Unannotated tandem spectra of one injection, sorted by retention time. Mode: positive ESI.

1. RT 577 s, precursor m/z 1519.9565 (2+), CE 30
mz_array = [1519.956, 901.433, 597.196, 599.210, 278.941, 461.202, 899.408, 903.444, 304.194, 300.923, 463.220, 621.193, 619.176, 260.930]
intensity_array = [100, 59, 24, 23, 15, 13, 13, 12, 12, 12, 7, 6, 6, 5]

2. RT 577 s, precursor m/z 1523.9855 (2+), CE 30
mz_array = [1523.990, 278.940, 296.951, 897.451, 923.475, 198.974, 304.213, 601.517, 627.530, 95.086, 895.437, 879.445, 81.070, 905.457]
intensity_array = [100, 72, 35, 31, 29, 28, 26, 24, 22, 12, 8, 7, 7, 7]

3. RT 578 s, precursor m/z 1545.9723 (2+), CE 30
mz_array = [1545.973, 304.214, 927.443, 597.196, 901.429, 278.940, 711.029, 461.204, 217.773, 486.947, 1265.711, 76.486, 211.577, 701.236]
intensity_array = [100, 43, 37, 36, 33, 12, 11, 10, 10, 9, 8, 8, 8, 8]

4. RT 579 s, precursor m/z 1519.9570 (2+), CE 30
mz_array = [901.432, 1519.966, 597.197, 599.209, 463.220, 304.225, 711.022, 278.940, 198.974, 903.444, 1239.731, 619.181, 536.514, 461.211]
intensity_array = [100, 93, 51, 45, 23, 22, 19, 18, 16, 16, 13, 12, 12, 12]

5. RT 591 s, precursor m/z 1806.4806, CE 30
mz_array = [927.737, 928.746, 902.729, 901.727, 304.225, 714.075, 304.183, 954.764, 382.994, 216.230, 132.765, 86.654, 83.986, 77.170]
intensity_array = [100, 94, 89, 76, 37, 16, 13, 10, 8, 7, 7, 6, 6, 6]

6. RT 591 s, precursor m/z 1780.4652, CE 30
mz_array = [901.723, 902.728, 928.736, 927.732, 875.710, 876.710, 75.281, 597.489, 110.853, 95.086, 97.869, 135.312]
intensity_array = [100, 84, 29, 24, 22, 18, 5, 5, 5, 4, 4, 4]

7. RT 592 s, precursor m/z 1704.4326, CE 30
mz_array = [928.750, 927.741, 901.720, 902.728, 304.199, 826.685, 825.694, 994.837, 337.177, 1556.970, 858.317, 83.057, 145.432, 94.595]
intensity_array = [100, 72, 58, 54, 39, 15, 12, 11, 10, 10, 9, 8, 8, 8]

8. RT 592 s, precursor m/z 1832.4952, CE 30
mz_array = [928.743, 927.738, 953.754, 954.751, 901.728, 304.206, 902.725, 710.920, 1170.667, 1335.880, 126.740, 111.138, 1497.889, 360.129]
intensity_array = [100, 91, 35, 30, 26, 22, 21, 6, 6, 6, 6, 6, 6, 5]

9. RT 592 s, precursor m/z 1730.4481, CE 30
mz_array = [928.746, 927.741, 304.206, 826.689, 825.685, 954.756, 953.741, 901.711, 711.000, 468.274, 114.295, 368.658, 347.725, 356.829]
intensity_array = [100, 91, 30, 28, 27, 15, 14, 10, 8, 7, 7, 7, 7, 7]

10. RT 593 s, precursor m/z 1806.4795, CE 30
mz_array = [927.747, 928.739, 901.719, 902.724, 1075.184, 115.329, 355.826, 209.091, 116.647, 131.429, 153.081, 100.885]
intensity_array = [100, 97, 89, 70, 13, 12, 12, 11, 11, 10, 10, 10]

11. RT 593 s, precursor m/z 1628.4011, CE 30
mz_array = [304.200, 825.690, 826.694, 1612.474, 1007.000, 304.238, 131.062, 225.581, 243.868, 134.623]
intensity_array = [100, 92, 38, 30, 25, 24, 23, 22, 22, 20]

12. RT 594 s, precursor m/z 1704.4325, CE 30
mz_array = [902.731, 901.724, 928.742, 304.202, 825.694, 826.694, 927.734, 875.714, 885.053, 131.386, 841.029, 81.070, 163.949, 81.714]
intensity_array = [100, 99, 37, 34, 17, 15, 14, 9, 9, 8, 8, 8, 8, 7]

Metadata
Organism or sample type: Homo sapiens
Acquired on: Thermo Q Exactive HF hybrid Orbitrap
Run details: method: reversed phase C18, positive mode; treatment: fatty acid supplementation; mass range: highmz; material: iPSC-derived cardiomyocytes; genotype: HADHA knockout; time: 6 days
Dataset: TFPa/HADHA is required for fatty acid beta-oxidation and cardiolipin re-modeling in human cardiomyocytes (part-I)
